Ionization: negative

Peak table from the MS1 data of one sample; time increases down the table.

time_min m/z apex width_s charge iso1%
1.43 1123.099 1.8e1 4 - -
1.43 1048.121 1.7e1 3 - -
1.43 477.983 1.6e1 6 - -
1.43 1694.282 1.1e1 5 - -
1.43 737.036 9.3e0 5 - -
1.44 128.039 5.5e1 8 - -
1.44 1422.164 5.4e1 6 - -
1.44 554.929 4.4e1 10 - -
1.44 455.987 3.8e1 5 - -
1.44 195.036 3.1e1 8 - -
1.44 1080.073 3.1e1 7 - -
1.44 152.899 3.0e1 7 - -
1.44 1384.162 2.7e1 4 - -
1.44 763.082 2.6e1 4 - -
1.44 819.000 2.5e1 5 - -
1.44 195.979 1.9e1 7 - -
1.44 146.044 1.7e1 6 - -
1.45 1690.277 6.3e1 6 - -
1.45 760.029 3.0e1 6 - -
1.45 1110.112 1.1e1 4 - -
1.45 361.221 1.1e1 5 - -
1.45 308.078 5.8e1 6 - -
1.45 330.039 3.3e1 4 - -
1.45 404.054 3.0e1 6 - -
1.45 1425.146 2.1e1 3 - -
1.45 441.994 1.8e1 3 - -
1.45 913.281 1.7e1 3 - -
1.45 1114.031 1.5e1 4 - -
1.45 413.963 9.9e0 7 - -
1.46 210.093 6.2e1 7 - -
1.46 359.612 4.5e1 5 - -
1.46 179.051 4.4e1 9 - -
1.46 354.071 3.8e1 7 - -
1.46 160.010 3.7e1 7 - -
1.46 697.113 2.6e1 6 - -
1.46 1430.276 1.5e1 4 - -
1.46 1440.098 9.4e0 4 - -
1.47 689.081 5.5e1 9 - -
1.47 338.073 4.9e1 10 - -
1.47 687.090 4.4e1 4 - -
1.47 764.051 3.5e1 6 - -
1.47 354.065 3.5e1 8 - -
1.47 890.932 2.0e1 3 - -
1.47 1064.076 1.8e1 7 - -
1.47 801.034 1.3e1 4 - -
1.47 705.899 1.1e1 6 - -
1.48 817.988 3.8e1 8 - -
1.48 273.098 3.6e1 5 - -
1.48 452.953 2.1e1 3 - -
1.48 345.037 2.0e1 6 - -
1.48 1030.130 1.6e1 3 - -
1.48 1161.080 1.3e1 8 - -
1.48 787.040 1.2e1 7 - -
1.49 687.096 4.5e1 7 - -
1.49 969.192 3.6e1 6 - -
1.49 330.044 2.8e1 6 - -
1.49 716.031 2.4e1 5 - -
1.49 792.995 2.0e1 7 - -
1.49 787.009 1.8e1 3 - -
1.49 841.111 1.4e1 4 - -
1.49 1075.077 1.0e1 8 - -
1.51 1059.107 2.8e1 7 1 74
1.51 813.000 1.3e1 6 - -
1.51 971.171 8.1e0 5 - -
1.51 899.106 3.3e1 6 - -
1.51 662.114 2.1e1 3 - -
1.52 760.063 3.9e1 4 - -
1.52 839.140 3.6e1 6 - -
1.52 540.896 3.2e1 6 - -
1.52 195.041 2.3e1 4 - -
1.52 813.990 2.1e1 5 - -
1.52 1198.157 1.9e1 6 - -
1.52 427.999 1.9e1 5 - -
1.53 152.899 4.3e1 10 - -
1.53 360.786 2.7e1 4 - -
1.53 278.077 1.8e1 2 - -
1.53 1382.196 1.7e1 5 - -
1.53 250.854 1.6e1 4 - -
1.53 111.013 1.5e1 3 - -
1.53 1437.141 1.1e1 4 - -
1.54 360.706 2.0e1 3 - -
1.54 892.894 8.1e0 5 - -
1.55 111.010 2.0e1 6 - -
1.56 184.880 1.5e1 4 - -
1.56 1381.161 1.9e1 5 - -
1.56 588.025 1.5e1 4 - -
1.56 441.997 1.2e1 3 - -
1.57 820.170 2.0e1 2 - -
1.57 183.017 1.7e1 16 - -
1.57 346.919 1.6e1 6 - -
1.57 542.904 1.1e1 3 - -
1.58 523.022 3.1e1 5 - -
1.58 410.954 2.8e1 4 - -
1.58 482.911 1.9e1 3 - -
1.58 1138.046 1.7e1 6 - -
1.59 760.030 4.7e1 2 - -
1.59 456.008 2.2e1 7 - -
1.59 168.893 2.0e1 5 - -
1.59 184.876 1.9e1 4 - -
1.59 838.985 1.8e1 6 - -
1.59 1549.038 1.1e1 4 - -
1.60 602.974 2.4e1 9 - -
1.60 872.954 1.9e1 6 - -
1.61 137.012 4.3e1 19 - -
1.61 1153.017 3.8e1 13 - -
1.61 835.986 2.0e1 3 - -
1.62 743.031 6.5e1 5 - -
1.62 163.069 1.1e1 5 - -
1.62 921.869 1.0e1 6 - -
1.62 428.959 6.1e1 18 - -
1.62 345.917 5.6e1 7 - -
1.62 773.985 3.9e1 5 - -
1.62 247.849 3.3e1 13 - -
1.62 1138.015 2.7e1 7 - -
1.62 101.026 1.6e1 10 - -
1.62 134.979 1.5e1 10 - -
1.62 843.951 1.2e1 5 - -
1.63 508.924 4.5e1 4 - -
1.63 413.962 1.9e1 5 - -
1.63 778.992 1.6e1 9 - -
1.64 508.916 5.6e1 13 1 38
1.64 359.634 4.9e1 5 - -
1.64 1115.077 3.5e1 6 - -
1.64 226.891 1.9e1 3 - -
1.65 1136.023 6.5e1 11 - -
1.65 834.977 5.6e1 7 - -
1.65 870.965 4.8e1 10 - -
1.65 661.070 4.1e1 9 - -
1.65 850.954 3.9e1 4 - -
1.65 475.953 3.1e1 6 - -
1.65 346.822 3.0e1 6 - -
1.65 458.953 2.1e1 4 - -
1.65 358.230 1.4e1 5 - -
1.65 1512.039 1.2e1 5 - -
1.65 292.989 1.0e1 4 - -
1.66 774.988 5.3e1 11 - -
1.66 1128.046 4.2e1 6 - -
1.66 358.718 3.9e1 8 - -
1.66 400.002 3.2e1 4 - -
1.66 1137.049 2.8e1 8 - -
1.66 871.957 2.1e1 8 - -
1.67 607.911 5.8e1 4 - -
1.67 195.981 5.1e1 9 - -
1.67 180.002 4.8e1 10 - -
1.67 720.066 4.3e1 6 1 37
1.67 807.949 3.1e1 3 - -
1.67 1098.095 2.5e1 9 - -
1.67 145.052 2.1e1 5 - -
1.67 905.911 1.4e1 5 - -
1.67 128.934 8.1e0 7 - -
1.67 922.881 7.1e0 4 - -
1.67 1115.059 5.2e1 9 - -
1.67 762.118 4.0e1 4 - -
1.67 410.946 3.8e1 8 - -
1.67 1488.081 1.8e1 6 - -
1.68 241.006 6.6e1 7 - -
1.68 765.989 3.7e1 7 - -
1.68 836.989 3.2e1 6 - -
1.68 606.881 2.9e1 9 - -
1.68 276.994 2.9e1 4 - -
1.68 1166.985 2.2e1 7 - -
1.68 688.023 2.2e1 5 - -
1.68 1093.139 2.0e1 4 - -
1.68 1099.080 1.7e1 6 - -
1.69 278.078 4.9e1 8 - -
1.69 797.019 4.8e1 5 - -
1.69 869.948 4.7e1 9 - -
1.69 1228.001 3.4e1 7 - -
1.69 520.092 3.2e1 8 - -
1.69 361.481 3.0e1 4 - -
1.69 261.016 2.6e1 9 - -
1.69 761.011 2.6e1 7 - -
1.69 872.935 1.9e1 5 - -
1.69 517.946 1.7e1 8 - -
1.69 1531.026 1.7e1 4 - -
1.69 164.969 1.3e1 5 - -
1.69 229.025 1.1e1 6 - -
1.70 227.029 6.1e1 10 - -
1.70 359.629 5.4e1 10 - -
1.70 1459.095 1.8e1 5 - -
1.70 776.999 1.6e1 5 - -
1.70 1491.078 1.3e1 8 - -
1.71 359.386 6.2e1 4 - -
1.71 527.969 6.1e1 12 - -
1.71 345.925 4.4e1 3 - -
1.71 1138.032 3.1e1 6 - -
1.71 552.054 1.3e1 4 - -
1.71 821.171 9.1e0 6 - -
1.72 766.997 2.3e1 5 - -
1.72 482.916 1.5e1 6 - -
1.72 1019.862 8.4e0 4 - -
1.73 565.049 2.8e1 6 - -
1.73 546.878 1.5e1 6 - -
1.73 661.061 3.2e1 2 - -
1.73 400.012 2.7e1 4 - -
1.73 509.936 2.2e1 5 - -
1.73 610.908 1.9e1 3 - -
1.73 359.155 1.5e1 4 - -
1.74 508.928 4.0e1 4 - -
1.74 452.949 2.5e1 4 - -
1.74 168.897 2.4e1 5 - -
1.74 496.036 1.3e1 5 - -
1.75 457.965 2.5e1 5 - -
1.76 913.282 3.7e1 4 - -
1.76 360.142 2.3e1 2 - -
1.76 427.993 1.6e1 7 - -
1.76 506.933 1.1e1 4 - -
1.77 152.898 3.4e1 7 - -
1.78 230.864 5.4e0 4 - -
1.78 247.853 9.2e0 5 - -
1.80 128.038 2.8e1 4 - -
1.81 188.060 2.7e1 4 - -
1.81 649.045 1.5e1 4 - -
1.82 102.060 1.5e1 5 - -
1.82 146.940 5.1e0 5 - -
1.83 1045.343 2.9e1 3 - -
1.83 103.925 1.2e1 5 - -
1.83 160.901 9.1e0 5 - -
1.84 620.032 1.3e1 6 - -
1.84 380.041 7.1e0 5 - -
1.84 122.894 6.1e0 4 - -
1.84 352.010 3.4e1 5 - -
1.84 116.931 1.6e1 4 - -
1.84 120.997 1.1e1 5 - -
1.87 137.013 4.6e1 8 - -
1.87 565.047 2.5e1 4 - -
1.87 383.111 1.4e1 5 - -
1.88 180.071 5.9e1 4 - -
1.88 119.052 1.0e1 3 - -
1.89 664.074 6.4e1 5 - -
1.89 306.084 2.1e1 7 - -
1.89 665.072 6.2e1 4 - -
1.89 150.044 2.6e1 3 - -
1.89 117.024 1.2e1 4 - -
1.90 172.958 2.3e1 3 - -
1.92 111.015 6.1e0 8 - -
1.92 686.191 5.6e0 3 - -
1.93 566.055 1.0e1 5 - -
1.94 662.099 5.1e0 4 - -
1.95 102.951 1.5e1 14 - -
1.95 178.056 2.4e1 7 - -
1.95 162.897 6.1e0 5 - -
1.96 130.088 3.4e1 6 - -
1.97 816.131 1.5e1 3 - -
1.98 360.032 4.8e1 8 - -
1.98 359.043 4.6e1 5 - -
1.98 186.032 1.5e1 3 - -
1.99 103.923 1.3e1 11 - -
2.00 1007.284 1.4e1 6 - -
2.00 1242.405 5.1e0 3 - -
2.00 134.994 1.1e1 5 - -
2.00 701.127 1.0e1 4 - -
2.00 490.064 9.1e0 9 - -
2.00 134.872 7.2e0 9 - -
2.02 520.083 2.6e1 5 - -
2.02 565.057 1.8e1 7 - -
2.02 745.162 8.1e0 2 - -
2.02 138.020 7.1e0 8 - -
2.02 190.929 5.1e0 5 - -
2.04 620.018 9.3e0 5 - -
2.04 103.929 9.0e0 5 - -
2.05 133.054 2.7e1 4 - -
2.05 160.899 8.1e0 5 - -
2.06 156.951 5.1e0 5 - -
2.06 186.026 1.3e1 4 - -
2.06 145.930 6.1e0 4 - -
2.08 113.024 7.1e0 4 - -
2.09 134.990 7.1e0 9 - -
2.09 911.301 5.1e0 4 - -
2.10 343.120 6.1e0 4 - -
2.10 352.855 5.8e0 3 - -
2.11 116.930 1.5e1 16 - -
2.11 1323.438 1.3e1 4 - -
2.11 156.896 5.1e0 7 - -
2.12 520.090 3.4e1 6 - -
2.13 178.983 7.1e0 5 - -
2.14 102.953 1.6e1 14 - -
2.15 778.262 8.1e0 3 - -
2.16 422.025 5.1e0 4 - -
2.16 152.908 1.3e1 6 - -
2.19 183.019 1.6e1 11 - -
2.20 161.052 1.9e1 5 - -
2.21 521.183 4.6e1 3 - -
2.21 162.897 1.1e1 3 - -
2.21 122.027 6.1e0 3 - -
2.22 146.940 9.1e0 6 - -
2.22 306.099 9.1e0 6 - -
2.22 152.905 1.1e1 4 - -
2.24 500.154 2.6e1 4 - -
2.25 414.004 3.5e1 5 - -
2.25 379.088 1.0e1 4 - -
2.26 387.989 3.4e1 3 - -
2.27 363.047 5.4e1 4 - -
2.27 689.088 5.9e1 4 - -
2.29 309.124 4.6e1 3 - -
2.29 490.075 3.2e1 4 - -
2.29 643.133 3.0e1 3 - -
2.29 116.926 1.1e1 4 - -
2.29 365.040 6.1e0 4 - -
2.29 145.936 6.1e0 3 - -
2.30 373.694 1.2e1 4 - -
2.30 159.895 1.1e1 5 - -
2.31 470.963 6.4e1 3 - -
2.31 147.070 3.2e1 3 - -
2.31 152.901 1.9e1 4 - -
2.31 275.000 1.3e1 4 - -
2.32 301.096 1.2e1 6 - -
2.32 626.981 7.1e0 3 - -
2.32 402.011 6.8e0 6 - -
2.33 301.101 7.1e0 5 - -
2.35 161.050 1.0e1 4 - -
2.36 102.950 1.4e1 12 - -
2.36 134.991 8.1e0 6 - -
2.37 173.878 7.1e0 5 - -
2.38 137.013 5.4e1 40 - -
2.38 103.924 1.5e1 9 - -
2.38 112.991 6.1e0 9 - -
2.39 206.973 1.2e1 4 - -
2.40 119.053 6.2e1 3 - -
2.40 323.989 3.5e1 4 - -
2.40 340.989 1.5e1 3 - -
2.40 540.048 6.1e0 2 - -
2.41 277.982 2.8e1 3 - -
2.41 374.951 1.3e1 3 - -
2.41 249.066 1.1e1 2 - -
2.41 395.913 8.4e0 3 - -
2.42 367.073 6.3e1 3 - -
2.42 179.045 4.5e1 4 - -
2.42 368.990 3.6e1 3 - -
2.42 487.053 2.9e1 4 - -
2.42 611.161 2.3e1 4 - -
2.42 509.066 1.6e1 3 - -
2.42 386.131 5.1e0 3 - -
2.44 162.898 6.1e0 4 - -
2.45 134.988 9.1e0 8 - -
2.46 161.052 3.2e1 3 - -
2.46 357.001 3.2e1 3 - -
2.46 101.027 2.1e1 5 - -
2.46 116.933 2.0e1 8 - -
2.49 111.010 5.8e0 5 - -
2.51 465.982 5.1e0 7 - -
2.54 628.073 1.5e1 4 - -
2.54 531.933 1.0e1 3 - -
2.55 102.953 1.4e1 2 - -
2.55 183.015 1.2e1 7 - -
2.55 162.898 1.0e1 3 - -
2.56 620.042 1.4e1 6 - -
2.57 458.953 5.1e1 4 - -
2.57 506.956 4.7e1 4 - -
2.57 184.869 1.0e1 3 - -
2.57 212.975 6.1e0 4 - -
2.58 829.078 5.4e1 3 - -
2.58 787.039 4.5e1 2 - -
2.58 465.058 4.1e1 3 - -
2.58 195.039 3.7e1 4 - -
2.58 735.123 2.6e1 4 - -
2.58 502.963 2.5e1 4 - -
2.58 923.015 2.4e1 2 - -
2.58 478.037 2.3e1 4 - -
2.58 425.036 2.1e1 6 - -
2.58 227.029 2.1e1 3 - -
2.58 568.088 1.9e1 4 - -
2.58 789.058 1.5e1 3 - -
2.59 164.026 5.9e1 2 - -
2.59 476.004 2.9e1 5 - -
2.59 226.883 2.3e1 4 - -
2.59 910.037 1.8e1 2 - -
2.59 509.051 1.2e1 4 - -
2.60 152.901 3.6e1 5 - -
2.60 530.925 1.9e1 4 - -
2.60 209.902 1.3e1 3 - -
2.61 588.917 1.3e1 2 - -
2.61 134.994 6.1e0 4 - -
2.64 114.058 2.4e1 4 - -
2.64 103.925 1.1e1 7 - -
2.65 341.104 4.0e1 3 - -
2.66 403.057 3.7e1 3 - -
2.66 167.040 3.1e1 3 - -
2.66 153.022 5.3e1 4 - -
2.66 439.952 3.3e1 2 - -
2.66 109.032 1.5e1 3 - -
2.66 399.025 1.1e1 2 - -
2.66 485.931 1.0e1 2 - -
2.66 101.028 1.0e1 3 - -
2.66 163.045 7.1e0 4 - -
2.67 152.015 5.7e1 2 - -
2.67 513.910 9.1e0 3 - -
2.68 376.062 6.3e1 3 - -
2.68 116.932 2.0e1 14 - -
2.68 371.015 1.5e1 4 - -
2.70 611.165 1.6e1 7 - -
2.71 206.980 1.3e1 3 - -
2.72 103.922 1.3e1 6 - -
2.72 134.990 1.1e1 6 - -
2.72 118.992 5.1e0 4 - -
2.73 727.205 5.3e1 4 - -
2.75 178.843 7.4e0 5 - -
2.75 306.081 5.1e0 6 - -
2.75 115.924 5.1e0 5 - -
2.76 296.011 1.9e1 3 - -
